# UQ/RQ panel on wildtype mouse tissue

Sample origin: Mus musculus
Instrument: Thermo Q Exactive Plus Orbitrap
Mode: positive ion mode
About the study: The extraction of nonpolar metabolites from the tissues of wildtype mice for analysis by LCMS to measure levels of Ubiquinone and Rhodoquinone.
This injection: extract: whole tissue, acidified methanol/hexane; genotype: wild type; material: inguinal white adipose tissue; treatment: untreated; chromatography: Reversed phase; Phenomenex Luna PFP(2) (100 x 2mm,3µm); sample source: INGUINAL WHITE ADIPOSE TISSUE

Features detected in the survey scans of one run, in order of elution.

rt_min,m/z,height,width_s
8.83,857.7,2.9e4,4
8.83,959.7,1.5e4,17
8.83,964.7,1.3e4,3
8.83,844.7,1.1e4,2
8.83,970.7,9.4e3,9
8.83,662.7,9.2e3,4
8.83,714.7,9.1e3,2
8.83,668.6,3.0e4,1
8.83,943.7,2.3e4,6
8.83,877.7,1.6e4,2
8.83,796.6,1.5e4,2
8.83,888.7,1.3e4,6
8.83,874.8,1.1e4,3
8.83,631.6,1.1e4,5
8.83,605.5,9.5e3,5
8.83,699.5,9.3e3,2
8.83,656.5,9.2e3,2
8.83,850.7,9.0e3,3
8.83,966.7,8.8e3,5
8.83,638.6,2.0e4,2
8.83,961.7,1.4e4,11
8.83,815.6,1.4e4,10
8.83,659.5,1.3e4,3
8.83,646.8,1.2e4,4
8.83,851.7,1.0e4,7
8.83,698.8,9.0e3,1
8.84,829.6,1.1e4,1
8.84,899.7,2.7e4,15
8.84,771.6,1.2e4,2
8.85,668.6,2.5e4,1
8.85,601.5,1.4e4,1
8.85,665.5,3.3e4,48
8.85,644.5,2.7e4,6
8.85,657.5,1.9e4,2
8.85,633.4,1.6e4,2
8.85,877.7,1.5e4,2
8.85,617.5,1.4e4,4
8.85,622.4,1.4e4,4
8.85,700.5,9.5e3,2
8.85,634.5,4.4e4,45
8.85,629.5,1.6e4,3
8.85,704.5,1.2e4,7
8.85,610.6,2.2e4,1
8.85,757.6,1.6e4,4
8.85,697.7,1.2e4,3
8.85,904.7,1.2e4,13
8.85,817.6,1.1e4,2
8.85,781.6,1.0e4,3
8.85,729.5,9.6e3,5
8.85,789.9,9.2e3,57
8.86,638.6,2.0e4,1
8.86,771.6,1.3e4,1
8.86,829.6,1.1e4,1
8.86,669.6,1.7e4,22
8.86,601.5,1.5e4,2
8.86,854.6,1.0e4,11
8.86,714.7,9.4e3,3
8.86,831.6,9.2e3,12
8.86,873.7,9.0e3,4
8.86,843.7,1.5e4,3
8.86,744.6,1.3e4,5
8.87,659.5,1.5e4,3
8.87,643.5,9.1e3,2
8.87,696.7,2.4e4,5
8.87,815.6,1.5e4,7
8.87,877.7,1.4e4,2
8.87,610.6,2.1e4,1
8.87,656.5,1.2e4,2
8.87,880.8,1.2e4,5
8.87,662.7,1.0e4,4
8.88,772.6,9.9e3,12
8.88,817.6,1.0e4,1
8.88,852.7,9.2e3,14
8.88,668.6,2.5e4,1
8.88,771.6,1.2e4,2
8.88,794.6,8.9e3,3
8.88,850.7,9.1e3,1
8.88,639.6,9.0e3,2
8.89,859.7,1.4e4,1
8.89,843.7,1.3e4,2
8.89,697.6,1.2e4,1
8.89,812.6,1.2e4,2
8.89,817.6,1.1e4,1
8.89,656.5,9.5e3,3
8.89,638.6,1.7e4,2
8.89,817.5,1.2e4,1
8.90,601.5,1.6e4,2
8.90,613.5,2.1e4,1
8.90,843.7,1.2e4,1
8.90,857.7,2.3e4,1
8.90,757.6,1.5e4,1
8.90,880.8,1.2e4,2
8.90,668.6,2.8e4,1
8.90,696.7,2.3e4,4
8.90,657.5,2.0e4,2
8.90,774.6,1.6e4,4
8.90,829.6,1.2e4,4
8.90,626.6,1.1e4,2
8.90,780.6,9.5e3,2
8.90,714.7,9.1e3,3
